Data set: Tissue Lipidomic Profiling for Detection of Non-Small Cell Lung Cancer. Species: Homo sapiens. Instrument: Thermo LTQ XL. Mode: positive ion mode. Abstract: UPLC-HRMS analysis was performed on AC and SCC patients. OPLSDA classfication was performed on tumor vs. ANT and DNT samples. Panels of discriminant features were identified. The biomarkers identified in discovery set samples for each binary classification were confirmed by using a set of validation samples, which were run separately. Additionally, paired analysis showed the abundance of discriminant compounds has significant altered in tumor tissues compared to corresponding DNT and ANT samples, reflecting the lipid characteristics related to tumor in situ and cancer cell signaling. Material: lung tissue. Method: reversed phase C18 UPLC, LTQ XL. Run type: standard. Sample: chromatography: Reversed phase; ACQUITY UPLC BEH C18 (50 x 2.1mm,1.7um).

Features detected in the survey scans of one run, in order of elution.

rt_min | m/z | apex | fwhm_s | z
14.95 | 742.6299 | 1.2e4 | 10 | 1
14.95 | 635.4947 | 1.0e4 | 6 | 1
14.95 | 328.2867 | 8.9e3 | 25 | -
14.95 | 681.4782 | 7.4e3 | 8 | -
14.95 | 282.2770 | 6.0e3 | 9 | -
14.95 | 339.3423 | 5.7e3 | 10 | -
14.95 | 1217.0586 | 5.3e3 | 5 | 1
14.95 | 715.6110 | 5.3e3 | 7 | -
14.95 | 338.3297 | 5.0e3 | 24 | -
14.95 | 657.5777 | 4.5e3 | 5 | -
14.95 | 237.0918 | 4.2e3 | 6 | -
14.95 | 158.1163 | 4.0e3 | 17 | -
14.95 | 667.5029 | 3.8e3 | 8 | -
14.95 | 597.5415 | 3.7e3 | 7 | -
14.95 | 522.5916 | 3.5e3 | 19 | -
14.95 | 1211.1007 | 3.5e3 | 4 | 1
14.95 | 241.7903 | 3.1e3 | 12 | -
14.95 | 663.4480 | 2.9e3 | 36 | -
14.95 | 336.3238 | 2.8e3 | 10 | -
14.95 | 596.5926 | 2.8e3 | 21 | -
14.95 | 279.1506 | 2.7e3 | 27 | -
14.95 | 53.9860 | 2.7e3 | 11 | -
14.95 | 122.0798 | 2.5e3 | 26 | -
14.95 | 741.6330 | 2.4e3 | 6 | -
14.95 | 713.6083 | 2.4e3 | 7 | -
14.95 | 197.1289 | 1.9e3 | 11 | -
14.95 | 53.5467 | 1.8e3 | 63 | -
14.95 | 53.9910 | 1.7e3 | 17 | -
14.97 | 338.3393 | 2.8e4 | 11 | 1
14.97 | 680.4729 | 1.0e4 | 14 | -
14.97 | 686.6031 | 5.4e3 | 7 | -
14.97 | 539.5445 | 4.8e3 | 7 | -
14.97 | 58.6168 | 3.5e3 | 33 | -
14.97 | 332.1464 | 3.4e3 | 61 | -
14.97 | 122.0953 | 3.1e3 | 14 | -
14.97 | 83.0457 | 3.1e3 | 10 | -
14.97 | 120.0443 | 3.1e3 | 12 | -
14.97 | 382.3295 | 2.9e3 | 7 | -
14.97 | 69.6357 | 2.7e3 | 15 | -
14.97 | 197.4209 | 2.5e3 | 32 | -
14.97 | 728.6500 | 2.5e3 | 7 | -
14.97 | 192.1371 | 2.2e3 | 8 | -
14.97 | 120.0394 | 2.1e3 | 8 | -
14.97 | 524.6109 | 2.0e3 | 20 | -
14.97 | 186.1475 | 2.0e3 | 14 | -
14.97 | 320.9682 | 2.0e3 | 20 | -
14.97 | 123.1258 | 2.0e3 | 12 | -
14.97 | 53.5456 | 1.9e3 | 18 | -
14.97 | 53.9893 | 1.8e3 | 18 | -
14.97 | 283.4443 | 1.8e3 | 13 | -
14.98 | 61.0387 | 9.0e3 | 15 | -
14.98 | 687.5093 | 6.3e3 | 8 | -
14.98 | 330.3338 | 6.2e3 | 10 | -
14.98 | 708.5138 | 5.8e3 | 12 | -
14.98 | 567.5763 | 4.0e3 | 8 | -
14.98 | 166.1063 | 3.9e3 | 29 | -
14.98 | 412.3755 | 3.5e3 | 18 | -
14.98 | 101.0951 | 3.0e3 | 10 | -
14.98 | 196.1528 | 2.9e3 | 36 | -
14.98 | 161.1061 | 2.8e3 | 47 | -
14.98 | 315.8045 | 2.7e3 | 14 | -
14.98 | 197.2597 | 2.4e3 | 33 | -
14.98 | 279.0920 | 2.1e3 | 7 | -
14.98 | 199.2662 | 2.1e3 | 14 | -
14.98 | 124.0951 | 2.0e3 | 5 | -
14.98 | 68.7755 | 1.7e3 | 13 | -
15.00 | 199.2602 | 7.1e3 | 8 | -
15.00 | 105.0411 | 6.5e3 | 15 | -
15.00 | 356.3130 | 4.7e3 | 10 | -
15.00 | 743.6314 | 4.6e3 | 13 | -
15.00 | 967.1386 | 4.1e3 | 11 | -
15.00 | 88.5600 | 3.2e3 | 8 | -
15.00 | 539.5530 | 2.3e3 | 5 | -
15.00 | 283.6384 | 2.1e3 | 8 | -
15.02 | 197.3402 | 1.3e4 | 9 | -
15.02 | 121.1192 | 1.3e4 | 10 | -
15.02 | 392.2891 | 6.5e3 | 10 | -
15.02 | 86.0954 | 6.0e3 | 5 | -
15.02 | 429.8411 | 5.3e3 | 8 | -
15.02 | 274.2757 | 3.7e3 | 5 | -
15.02 | 429.4161 | 3.3e3 | 23 | -
15.02 | 146.1644 | 2.9e3 | 8 | -
15.03 | 237.0896 | 1.0e4 | 88 | -
15.03 | 326.2663 | 4.1e3 | 27 | -
15.05 | 170.0648 | 4.0e3 | 18 | -
15.05 | 195.1235 | 3.0e3 | 9 | -
15.05 | 213.0029 | 2.9e3 | 25 | -
15.05 | 241.7875 | 2.5e3 | 8 | -
15.05 | 240.1425 | 2.2e3 | 12 | -
15.06 | 618.9709 | 3.2e3 | 8 | -
15.06 | 457.3954 | 2.4e3 | 8 | -
15.08 | 431.4118 | 4.1e3 | 9 | -
15.08 | 141.1009 | 2.3e3 | 12 | -
15.08 | 153.0729 | 1.9e3 | 11 | -
15.10 | 199.2484 | 2.3e3 | 8 | -
15.10 | 460.2641 | 2.0e3 | 8 | -
15.10 | 177.0343 | 1.9e3 | 5 | -
15.11 | 237.0919 | 4.2e3 | 5 | -
15.11 | 88.5571 | 2.0e3 | 33 | -
15.11 | 53.9938 | 1.8e3 | 13 | -
15.13 | 102.0924 | 5.3e3 | 5 | -
15.13 | 273.2517 | 2.7e3 | 15 | -
15.13 | 102.1300 | 2.6e3 | 8 | -
15.13 | 164.0907 | 1.4e3 | 11 | -
15.15 | 96.0466 | 1.0e4 | 14 | -
15.15 | 384.3546 | 6.0e3 | 17 | -
15.15 | 279.1633 | 4.6e3 | 11 | -
15.15 | 190.9779 | 1.3e3 | 8 | -
15.17 | 149.0221 | 4.9e3 | 8 | -
15.17 | 158.9643 | 2.5e3 | 6 | -
15.17 | 457.4369 | 2.4e3 | 9 | -
15.18 | 436.3437 | 8.8e3 | 20 | -
15.18 | 483.4509 | 8.7e3 | 8 | -
15.18 | 482.9488 | 8.7e3 | 8 | -
15.18 | 432.2400 | 2.3e3 | 8 | -
15.18 | 200.1629 | 1.9e3 | 16 | -
15.18 | 169.1254 | 1.7e3 | 6 | -
15.20 | 482.9553 | 4.0e3 | 8 | -
15.20 | 384.3591 | 3.7e3 | 10 | -
15.20 | 82.9438 | 3.6e3 | 18 | -
15.20 | 132.0018 | 2.6e3 | 9 | -
15.20 | 158.0800 | 2.5e3 | 21 | -
15.20 | 226.9497 | 1.7e3 | 12 | -
15.22 | 406.3301 | 1.4e4 | 26 | -
15.22 | 338.3432 | 8.1e3 | 17 | -
15.22 | 205.0868 | 3.6e3 | 20 | -
15.22 | 121.9729 | 2.2e3 | 15 | -
15.23 | 90.9756 | 3.8e4 | 13 | -
15.23 | 373.3436 | 1.4e4 | 20 | -
15.23 | 158.9628 | 1.2e4 | 22 | -
15.23 | 618.9826 | 2.9e3 | 12 | -
15.25 | 168.1235 | 4.9e3 | 38 | -
15.25 | 144.1014 | 4.5e3 | 12 | -
15.25 | 237.0918 | 4.4e3 | 4 | -
15.25 | 218.1395 | 3.6e3 | 20 | -
15.25 | 1230.0128 | 2.6e3 | 8 | -
15.25 | 384.3691 | 2.1e3 | 6 | -
15.25 | 191.0458 | 1.9e3 | 11 | -
15.25 | 221.0579 | 1.5e3 | 8 | -
15.27 | 429.8504 | 4.3e3 | 11 | -
15.27 | 241.7923 | 2.6e3 | 12 | -
15.27 | 53.5452 | 2.1e3 | 20 | -
15.27 | 65.0182 | 1.7e3 | 15 | -
15.27 | 1142.2606 | 1.6e3 | 6 | -
15.27 | 143.0803 | 1.5e3 | 6 | -
15.28 | 193.9721 | 3.4e3 | 13 | -
15.28 | 460.2648 | 2.4e3 | 5 | -
15.28 | 251.1417 | 2.1e3 | 13 | -
15.28 | 101.0951 | 1.7e3 | 14 | -
15.28 | 428.3335 | 1.6e3 | 14 | -
15.30 | 60.0799 | 6.9e3 | 5 | -
15.30 | 338.3204 | 3.0e3 | 22 | -
15.30 | 172.1511 | 2.3e3 | 26 | -
15.30 | 184.1698 | 1.9e3 | 8 | -
15.30 | 360.3598 | 1.8e3 | 9 | -
15.30 | 121.1333 | 1.6e3 | 9 | -
15.30 | 137.0454 | 1.4e3 | 7 | -
15.30 | 53.9857 | 1.4e3 | 7 | -
15.32 | 164.1439 | 4.5e3 | 9 | -
15.32 | 220.9329 | 2.2e3 | 17 | -
15.32 | 107.9657 | 1.4e3 | 11 | -
15.33 | 195.1220 | 1.9e4 | 8 | -
15.33 | 384.3547 | 5.4e3 | 19 | -
15.33 | 279.1642 | 4.9e3 | 22 | -
15.33 | 384.3293 | 3.0e3 | 13 | -
15.33 | 117.1010 | 2.4e3 | 16 | -
15.33 | 383.3963 | 2.3e3 | 19 | -
15.33 | 664.5598 | 2.0e3 | 14 | -
15.35 | 90.9757 | 4.6e4 | 12 | -
15.35 | 59.0482 | 4.6e4 | 49 | -
15.35 | 80.9468 | 1.3e4 | 25 | -
15.35 | 324.2184 | 7.9e3 | 12 | -
15.35 | 280.1644 | 7.1e3 | 30 | -
15.35 | 407.3342 | 2.7e3 | 24 | -
15.35 | 144.0642 | 1.8e3 | 12 | -
15.35 | 152.9461 | 1.8e3 | 8 | -
15.35 | 326.2697 | 1.5e3 | 11 | -
15.35 | 106.9495 | 1.4e3 | 7 | -
15.37 | 536.5706 | 4.5e3 | 7 | -
15.37 | 244.1915 | 3.1e3 | 11 | -
15.37 | 236.1110 | 2.8e3 | 27 | -
15.37 | 413.2672 | 2.2e3 | 4 | -
15.37 | 189.0959 | 1.8e3 | 24 | -
15.38 | 384.3388 | 7.5e3 | 5 | -
15.38 | 136.0745 | 2.2e3 | 8 | -
15.38 | 422.2996 | 1.6e3 | 7 | -
15.40 | 104.0694 | 1.4e4 | 15 | -
15.40 | 61.0387 | 6.6e3 | 22 | -
15.40 | 69.0437 | 1.9e3 | 12 | -
15.40 | 84.0858 | 1.0e3 | 5 | -
15.42 | 174.1277 | 3.9e3 | 8 | -
15.42 | 96.0434 | 3.3e3 | 10 | -
15.42 | 194.1166 | 2.3e3 | 8 | -
15.42 | 53.9935 | 2.2e3 | 14 | -
15.42 | 159.1117 | 2.1e3 | 12 | -
15.42 | 370.2916 | 1.7e3 | 7 | -
15.43 | 59.0482 | 4.6e4 | 8 | -
15.43 | 186.0443 | 3.7e3 | 23 | -
15.43 | 273.2516 | 2.2e3 | 11 | -
15.45 | 120.0434 | 2.1e4 | 5 | -
15.45 | 84.0784 | 8.1e3 | 11 | -
15.45 | 104.0865 | 3.1e3 | 29 | -
15.45 | 350.2668 | 2.8e3 | 34 | -
15.45 | 125.9846 | 2.2e3 | 8 | -
15.45 | 385.3367 | 2.0e3 | 6 | -
15.47 | 180.0809 | 1.8e3 | 11 | -
15.48 | 88.1109 | 9.2e3 | 12 | -
15.48 | 686.6054 | 5.2e3 | 6 | -
15.48 | 141.1544 | 3.4e3 | 33 | -
15.48 | 241.7860 | 2.5e3 | 6 | -
15.48 | 119.1056 | 2.4e3 | 12 | -
15.48 | 188.1266 | 2.3e3 | 20 | -
15.48 | 116.1056 | 2.0e3 | 10 | -
15.48 | 240.1788 | 1.9e3 | 13 | -
15.50 | 71.4010 | 1.8e4 | 5 | -
15.50 | 197.3418 | 1.1e4 | 12 | -
15.50 | 70.9344 | 5.2e3 | 12 | -
15.50 | 663.5301 | 4.9e3 | 6 | 1
15.50 | 429.8382 | 4.0e3 | 6 | -
15.50 | 124.0380 | 3.8e3 | 69 | -
15.50 | 166.0861 | 3.7e3 | 13 | -
15.50 | 618.9674 | 3.5e3 | 8 | -
15.50 | 101.0950 | 2.0e3 | 6 | -
15.52 | 78.0904 | 5.6e4 | 93 | -
15.52 | 60.0435 | 2.8e4 | 231 | -
15.52 | 607.5586 | 1.5e4 | 7 | -
15.52 | 74.0591 | 6.4e3 | 17 | -
15.52 | 770.6716 | 5.7e3 | 7 | 1
15.52 | 136.0613 | 5.2e3 | 8 | -
15.52 | 742.6319 | 4.0e3 | 5 | -
15.52 | 967.1337 | 3.9e3 | 8 | -
15.52 | 714.6357 | 3.5e3 | 4 | -
15.52 | 388.3905 | 3.4e3 | 15 | -
15.52 | 279.1516 | 3.1e3 | 35 | -
15.52 | 161.1061 | 2.7e3 | 45 | -
15.52 | 385.3397 | 2.6e3 | 9 | -
15.52 | 149.0216 | 2.0e3 | 16 | -
15.52 | 191.0403 | 2.0e3 | 6 | -
15.53 | 770.6594 | 8.0e3 | 8 | -
15.53 | 96.0466 | 7.9e3 | 13 | -
15.53 | 273.4881 | 7.5e3 | 16 | -
15.53 | 797.0033 | 6.3e3 | 64 | -
15.53 | 114.0901 | 5.4e3 | 18 | -
15.53 | 608.5694 | 5.3e3 | 7 | -
15.53 | 708.5076 | 3.1e3 | 17 | -
15.53 | 769.6675 | 2.9e3 | 7 | -
15.53 | 393.2877 | 2.6e3 | 46 | -
15.53 | 69.6357 | 2.0e3 | 35 | -
15.53 | 318.2985 | 2.0e3 | 17 | -
15.53 | 60.4477 | 2.0e3 | 45 | -
15.53 | 199.2034 | 1.5e3 | 13 | -
15.53 | 66.1332 | 1.5e3 | 12 | -
15.55 | 373.3440 | 1.3e4 | 11 | 1
15.55 | 197.3450 | 1.1e4 | 9 | -
15.55 | 199.2533 | 7.8e3 | 23 | -
15.55 | 274.2747 | 6.1e3 | 8 | -
15.55 | 81.0160 | 5.7e3 | 13 | -
15.55 | 412.3752 | 3.4e3 | 14 | -
15.55 | 133.1040 | 3.3e3 | 18 | -
15.55 | 401.3717 | 3.3e3 | 27 | -
15.55 | 53.9831 | 2.8e3 | 9 | -
15.55 | 196.1165 | 2.8e3 | 31 | -
15.55 | 197.2646 | 2.6e3 | 10 | -
15.55 | 199.2604 | 2.2e3 | 19 | -
15.55 | 524.6111 | 2.1e3 | 11 | -
15.55 | 755.4397 | 1.9e3 | 10 | -
15.55 | 53.9877 | 1.8e3 | 13 | -
15.57 | 146.0796 | 2.8e3 | 15 | -
15.57 | 163.1318 | 2.6e3 | 11 | -
15.57 | 53.9865 | 2.3e3 | 13 | -
15.57 | 283.6386 | 2.2e3 | 18 | -
15.57 | 69.0438 | 1.6e3 | 8 | -
15.58 | 392.2884 | 1.1e4 | 33 | -
15.58 | 199.2515 | 8.0e3 | 10 | -
15.58 | 384.3537 | 6.7e3 | 5 | -
15.58 | 407.3332 | 4.7e3 | 8 | -
15.58 | 141.1544 | 4.3e3 | 34 | -
15.58 | 431.4120 | 3.4e3 | 23 | -
15.58 | 339.3323 | 3.3e3 | 12 | -
15.58 | 88.5578 | 3.1e3 | 41 | -
15.60 | 205.0854 | 1.2e4 | 6 | -
15.60 | 199.2484 | 3.9e3 | 16 | -
15.60 | 338.3232 | 3.6e3 | 19 | -
15.60 | 437.3470 | 3.3e3 | 39 | -
15.60 | 190.1231 | 2.6e3 | 81 | -
15.60 | 204.1217 | 2.6e3 | 19 | -
15.60 | 231.1147 | 2.5e3 | 33 | -
15.61 | 371.3238 | 2.3e3 | 9 | -
15.63 | 237.0919 | 5.6e3 | 3 | -
15.63 | 88.5568 | 2.7e3 | 9 | -
15.63 | 158.0549 | 1.9e3 | 7 | -
15.65 | 141.1009 | 2.7e3 | 7 | -
15.65 | 1229.9753 | 2.6e3 | 19 | -
15.65 | 158.0800 | 2.1e3 | 9 | -
15.66 | 149.0220 | 2.8e3 | 13 | -
15.66 | 193.9725 | 2.3e3 | 8 | -
15.66 | 205.0748 | 1.7e3 | 7 | -
15.66 | 1142.2517 | 1.5e3 | 7 | -
15.68 | 429.8572 | 4.3e3 | 10 | -
15.68 | 125.9852 | 2.9e3 | 9 | -
15.68 | 218.1393 | 2.8e3 | 13 | -
15.68 | 522.5929 | 2.2e3 | 10 | -
15.68 | 241.7969 | 2.2e3 | 9 | -
15.68 | 302.3038 | 2.0e3 | 10 | -
15.68 | 189.0956 | 2.0e3 | 19 | -
15.68 | 53.5467 | 1.9e3 | 18 | -
15.68 | 191.0490 | 1.8e3 | 10 | -
15.70 | 328.2866 | 8.8e3 | 16 | -
15.70 | 195.1233 | 5.6e3 | 11 | -
15.70 | 339.3453 | 2.7e3 | 8 | -
15.70 | 432.2392 | 2.3e3 | 11 | -
15.70 | 315.8154 | 2.2e3 | 9 | -
15.70 | 123.1255 | 1.8e3 | 25 | -
15.70 | 68.7787 | 1.7e3 | 11 | -
15.70 | 186.1475 | 1.4e3 | 9 | -
15.71 | 96.0466 | 6.4e3 | 18 | -
15.71 | 197.1278 | 4.3e3 | 8 | -
15.71 | 429.3905 | 2.7e3 | 9 | -
15.71 | 460.2657 | 2.6e3 | 48 | -
15.73 | 199.2568 | 6.8e3 | 8 | -
15.73 | 73.0638 | 5.1e3 | 15 | -
15.73 | 279.1648 | 4.6e3 | 19 | -
15.73 | 194.1162 | 2.6e3 | 17 | -
15.73 | 197.2618 | 2.4e3 | 4 | -
15.73 | 88.5577 | 2.3e3 | 57 | -
15.73 | 172.1517 | 2.3e3 | 14 | -
15.73 | 221.0585 | 2.0e3 | 9 | -
15.73 | 120.0392 | 2.0e3 | 60 | -
15.73 | 176.1076 | 1.6e3 | 6 | -
15.73 | 60.4498 | 1.5e3 | 12 | -
15.75 | 59.0482 | 5.1e4 | 4 | -
15.75 | 151.0953 | 1.6e4 | 13 | -
15.75 | 406.3303 | 1.6e4 | 17 | -
15.75 | 149.0217 | 3.5e3 | 12 | -
15.75 | 967.1886 | 3.3e3 | 4 | -
15.75 | 110.0589 | 3.0e3 | 19 | -
15.75 | 132.0644 | 2.3e3 | 8 | -
15.75 | 107.9656 | 1.7e3 | 8 | -
15.75 | 202.1424 | 1.6e3 | 9 | -
15.75 | 143.0807 | 1.4e3 | 15 | -
15.76 | 256.1756 | 4.7e3 | 7 | -
15.76 | 116.0699 | 4.2e3 | 11 | -
15.76 | 152.9457 | 1.6e3 | 7 | -
15.78 | 85.0831 | 3.2e4 | 69 | -
15.78 | 100.0746 | 7.5e3 | 22 | -
15.78 | 412.3750 | 2.5e3 | 10 | -
15.78 | 180.1004 | 2.2e3 | 18 | -
15.78 | 53.5481 | 1.8e3 | 39 | -
15.78 | 315.8194 | 1.8e3 | 4 | -
15.80 | 373.3435 | 1.6e4 | 14 | -
15.80 | 436.3431 | 1.1e4 | 15 | -
15.80 | 213.0031 | 3.5e3 | 39 | -
15.80 | 62.0672 | 3.0e3 | 20 | -
15.80 | 144.9811 | 2.7e3 | 29 | -
15.80 | 680.4771 | 1.8e3 | 7 | -
15.80 | 191.0529 | 1.8e3 | 6 | -
15.82 | 79.0744 | 4.7e4 | 4 | -
15.82 | 197.3478 | 1.0e4 | 9 | -
15.82 | 212.1501 | 3.3e3 | 5 | -
15.82 | 279.1494 | 2.8e3 | 6 | -
15.82 | 53.9979 | 2.1e3 | 17 | -
15.83 | 324.2188 | 8.5e3 | 13 | -
15.83 | 240.1428 | 1.9e3 | 6 | -
15.83 | 384.3630 | 1.7e3 | 7 | -
15.85 | 127.1217 | 5.5e3 | 20 | -
15.85 | 241.8038 | 2.7e3 | 6 | -
15.85 | 429.3911 | 2.5e3 | 6 | -
15.85 | 86.0589 | 2.3e3 | 46 | -
15.85 | 315.8246 | 2.2e3 | 7 | -
15.85 | 302.1427 | 2.1e3 | 7 | -
15.87 | 116.1059 | 3.5e3 | 26 | -
15.87 | 967.2039 | 3.5e3 | 7 | -
15.87 | 157.1320 | 2.0e3 | 6 | -
15.88 | 152.0695 | 2.0e4 | 43 | -
15.88 | 102.0886 | 4.4e3 | 14 | -
15.88 | 384.3574 | 4.1e3 | 9 | -
15.88 | 429.4149 | 3.0e3 | 24 | -
15.88 | 432.2393 | 2.5e3 | 23 | -
15.90 | 273.2519 | 3.4e3 | 22 | -
15.90 | 388.3908 | 3.0e3 | 36 | -
15.90 | 146.0801 | 2.4e3 | 20 | -
15.90 | 210.1321 | 2.4e3 | 10 | -
15.90 | 197.4224 | 2.0e3 | 6 | -
15.90 | 178.1578 | 1.6e3 | 12 | -
15.92 | 101.0950 | 3.6e3 | 48 | -
15.92 | 279.1656 | 3.2e3 | 9 | -
15.92 | 170.0649 | 3.1e3 | 40 | -
15.92 | 318.2981 | 2.8e3 | 51 | -
15.93 | 197.3414 | 1.1e4 | 5 | -
15.93 | 199.2444 | 2.4e3 | 16 | -
15.95 | 90.9757 | 4.4e4 | 23 | -
15.95 | 168.1236 | 4.7e3 | 16 | -
15.95 | 437.3487 | 2.9e3 | 6 | -
15.95 | 670.6309 | 2.1e3 | 12 | -
15.95 | 220.9332 | 1.9e3 | 39 | -
15.95 | 89.8312 | 1.8e3 | 26 | -
15.95 | 84.0850 | 1.7e3 | 6 | -
15.95 | 427.3866 | 1.5e3 | 11 | -
15.97 | 429.8636 | 4.1e3 | 4 | -
15.97 | 172.1512 | 2.4e3 | 54 | -
